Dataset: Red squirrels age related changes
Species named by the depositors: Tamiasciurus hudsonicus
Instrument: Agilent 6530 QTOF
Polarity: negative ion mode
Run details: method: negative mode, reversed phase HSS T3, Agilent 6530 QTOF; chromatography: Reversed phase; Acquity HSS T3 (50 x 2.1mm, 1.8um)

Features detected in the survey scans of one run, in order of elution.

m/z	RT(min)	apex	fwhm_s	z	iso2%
749.537	21.95	8.0e3	3	1	33
473.163	21.95	1.7e3	4	1	-
922.616	21.95	1.6e3	3	1	38
464.148	21.95	1.4e3	6	-	-
381.222	21.96	8.3e3	4	1	-
325.238	21.96	6.5e3	9	1	19
465.282	21.96	6.2e3	3	1	-
403.203	21.96	2.6e3	5	-	-
269.212	21.97	4.7e3	8	-	-
337.238	21.97	4.3e3	19	1	-
323.248	21.97	2.8e3	5	-	-
389.231	21.98	5.4e3	6	1	-
421.167	21.98	2.1e3	5	-	-
295.228	21.99	6.8e3	5	-	-
400.249	21.99	2.4e3	4	-	-
503.334	21.99	1.9e3	15	-	-
948.628	21.99	1.5e3	3	-	-
840.575	22.00	6.9e3	3	1	16
838.560	22.00	5.3e3	3	1	-
413.232	22.00	3.9e3	6	1	-
622.291	22.00	6.7e3	4	1	43
636.263	22.00	6.1e3	4	-	-
249.149	22.00	5.7e3	3	-	-
864.575	22.00	5.5e3	3	1	-
504.313	22.00	4.0e3	3	-	-
690.277	22.00	2.0e3	4	-	-
762.277	22.00	1.7e3	3	-	-
768.293	22.00	1.7e3	4	-	-
619.291	22.00	1.5e3	14	-	-
650.277	22.01	5.5e3	3	1	17
700.306	22.01	5.4e3	4	1	-
431.314	22.01	3.9e3	6	-	-
950.647	22.01	3.4e3	3	1	33
478.321	22.01	3.0e3	4	-	-
694.287	22.01	2.6e3	3	1	-
542.294	22.01	1.7e3	7	-	-
816.487	22.01	1.7e3	4	1	-
463.322	22.01	1.5e3	8	-	-
173.926	22.02	2.4e3	8	-	-
521.347	22.02	2.3e3	7	1	-
383.225	22.03	8.2e3	4	1	-
507.326	22.03	6.0e3	3	-	-
995.612	22.03	3.3e3	3	1	30
543.303	22.03	2.0e3	4	-	-
656.317	22.04	9.0e3	4	1	-
594.301	22.04	4.2e3	4	1	-
553.329	22.04	3.6e3	5	-	-
544.274	22.04	2.6e3	3	-	-
674.278	22.04	2.4e3	4	1	-
508.323	22.04	2.3e3	5	-	-
724.305	22.04	2.3e3	4	-	-
660.262	22.04	2.1e3	4	1	-
957.599	22.04	1.4e3	2	-	-
380.257	22.05	7.4e3	5	-	-
381.258	22.05	4.1e3	6	1	-
602.302	22.05	3.5e3	4	-	-
646.289	22.05	2.6e3	4	1	46
353.190	22.05	2.1e3	3	-	-
163.897	22.05	2.0e3	10	-	-
680.316	22.05	1.7e3	3	-	-
498.322	22.05	3.0e3	3	-	-
119.908	22.05	1.9e3	8	-	-
369.233	22.05	1.9e3	4	-	-
242.943	22.05	1.4e3	9	-	-
568.269	22.06	4.1e3	3	-	-
591.352	22.06	3.7e3	5	-	-
129.937	22.06	2.0e3	7	-	-
480.339	22.06	1.8e3	14	-	-
600.208	22.06	1.4e3	4	1	-
144.923	22.07	8.7e3	11	1	-
433.297	22.07	3.6e3	5	1	-
552.332	22.07	2.9e3	4	-	-
592.268	22.07	1.9e3	2	-	-
568.350	22.07	1.4e3	6	-	-
407.283	22.08	3.1e3	7	-	-
279.162	22.08	2.0e3	6	-	-
483.367	22.09	5.8e3	4	1	-
505.348	22.09	2.2e3	5	1	-
361.238	22.09	2.2e3	13	1	-
128.950	22.09	2.0e3	7	-	-
409.290	22.09	1.8e3	7	-	-
497.334	22.09	1.4e3	5	-	-
351.253	22.10	4.0e3	4	-	-
309.173	22.10	3.4e3	13	-	-
335.220	22.10	2.9e3	3	1	-
405.267	22.10	2.8e3	3	1	-
507.358	22.10	2.1e3	4	-	-
136.892	22.10	2.0e3	3	-	-
248.961	22.10	1.9e3	11	-	-
117.928	22.10	1.9e3	40	-	-
98.939	22.10	1.6e3	7	-	-
215.033	22.10	1.6e3	12	-	-
325.112	22.10	2.4e3	3	-	-
365.236	22.10	1.9e3	5	-	-
541.330	22.10	1.7e3	11	-	-
344.084	22.10	1.6e3	3	-	-
622.292	22.11	6.1e3	3	1	45
700.306	22.11	5.1e3	3	1	-
269.211	22.11	3.2e3	4	1	-
690.275	22.11	2.0e3	2	-	-
